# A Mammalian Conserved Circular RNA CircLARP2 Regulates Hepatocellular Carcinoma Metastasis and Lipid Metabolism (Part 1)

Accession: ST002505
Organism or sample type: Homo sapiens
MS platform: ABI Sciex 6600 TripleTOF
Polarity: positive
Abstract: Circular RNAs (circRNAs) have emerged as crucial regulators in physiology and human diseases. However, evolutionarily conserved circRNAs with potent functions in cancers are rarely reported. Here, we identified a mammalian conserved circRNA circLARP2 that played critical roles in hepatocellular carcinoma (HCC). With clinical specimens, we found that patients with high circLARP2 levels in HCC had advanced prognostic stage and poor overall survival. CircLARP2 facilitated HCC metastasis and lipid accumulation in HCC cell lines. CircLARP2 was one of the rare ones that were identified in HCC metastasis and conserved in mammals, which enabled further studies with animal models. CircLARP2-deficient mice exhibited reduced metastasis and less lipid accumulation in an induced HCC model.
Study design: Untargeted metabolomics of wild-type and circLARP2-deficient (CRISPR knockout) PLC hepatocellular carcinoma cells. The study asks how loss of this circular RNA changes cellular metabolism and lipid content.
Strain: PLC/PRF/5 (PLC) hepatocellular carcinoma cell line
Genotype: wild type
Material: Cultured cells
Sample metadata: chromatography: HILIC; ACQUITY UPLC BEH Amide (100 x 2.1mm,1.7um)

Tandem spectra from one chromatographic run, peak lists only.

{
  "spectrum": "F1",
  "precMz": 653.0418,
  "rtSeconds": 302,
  "masses": [500.015, 498.018, 497.996, 396.926, 358.984, 347.003, 345.994, 345.004, 341.905, 289.971, 289.956, 193.985, 192.984, 191.982],
  "heights": [21, 10, 5, 4, 5, 67, 4, 54, 2, 4, 2, 29, 5, 100]
}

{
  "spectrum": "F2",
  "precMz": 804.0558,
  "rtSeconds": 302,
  "masses": [651.028, 552.971, 498.018, 496.498, 496.022, 484.065, 484.047, 484.025, 482.048, 347.001, 345.006, 329.029, 193.975, 191.984],
  "heights": [13, 3, 100, 2, 2, 2, 5, 2, 3, 2, 72, 2, 2, 28]
}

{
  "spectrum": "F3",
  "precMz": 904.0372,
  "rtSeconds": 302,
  "masses": [806.103, 806.047, 751.006, 750.987, 749.055, 707.015, 653.044, 651.017, 595.987, 500.011, 498.021, 346.998, 345.006, 191.980],
  "heights": [13, 32, 37, 18, 13, 21, 55, 32, 13, 86, 100, 10, 33, 16]
}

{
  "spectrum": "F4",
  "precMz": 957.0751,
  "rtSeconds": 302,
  "masses": [957.086, 804.057, 688.998, 686.978, 653.051, 651.042, 649.032, 637.066, 500.015, 498.015, 484.056, 482.048, 344.999, 191.982],
  "heights": [20, 96, 2, 2, 3, 84, 4, 2, 4, 100, 2, 3, 21, 9]
}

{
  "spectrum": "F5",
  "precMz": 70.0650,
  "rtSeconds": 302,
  "masses": [70.067, 68.051, 54.034, 53.041, 44.048, 43.055, 42.035, 41.040, 41.025],
  "heights": [100, 11, 2, 4, 2, 9, 6, 9, 2]
}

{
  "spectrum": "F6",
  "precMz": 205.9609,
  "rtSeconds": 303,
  "masses": [147.065, 88.018, 87.035, 87.026, 86.028, 85.025, 82.999, 60.077],
  "heights": [25, 25, 75, 25, 25, 100, 75, 25]
}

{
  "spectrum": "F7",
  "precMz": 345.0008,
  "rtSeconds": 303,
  "masses": [191.980, 122.067],
  "heights": [100, 4]
}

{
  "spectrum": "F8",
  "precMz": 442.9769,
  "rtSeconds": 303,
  "masses": [243.915, 227.938, 191.984],
  "heights": [2, 2, 100]
}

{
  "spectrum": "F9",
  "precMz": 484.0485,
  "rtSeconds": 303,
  "masses": [331.023, 329.045, 329.019, 205.966, 205.956, 194.018, 193.981, 192.986, 191.984, 178.026, 178.007, 176.877, 176.005, 40.962],
  "heights": [8, 5, 5, 3, 5, 3, 48, 8, 100, 3, 11, 11, 34, 5]
}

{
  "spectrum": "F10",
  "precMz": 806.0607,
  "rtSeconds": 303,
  "masses": [653.060, 653.034, 500.015, 498.050, 498.022, 496.030, 486.071, 482.049, 347.007, 346.993, 346.007, 345.017, 193.981, 191.980],
  "heights": [13, 28, 85, 22, 100, 9, 9, 9, 36, 42, 9, 37, 18, 38]
}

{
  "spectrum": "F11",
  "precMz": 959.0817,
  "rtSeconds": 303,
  "masses": [959.088, 806.064, 804.058, 653.049, 651.093, 651.061, 651.003, 500.022, 499.039, 499.020, 498.028, 346.993, 345.004, 191.988],
  "heights": [26, 100, 31, 65, 13, 35, 13, 58, 10, 13, 59, 10, 13, 10]
}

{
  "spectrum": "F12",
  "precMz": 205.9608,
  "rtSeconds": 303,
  "masses": [87.031, 86.036, 85.022],
  "heights": [33, 67, 100]
}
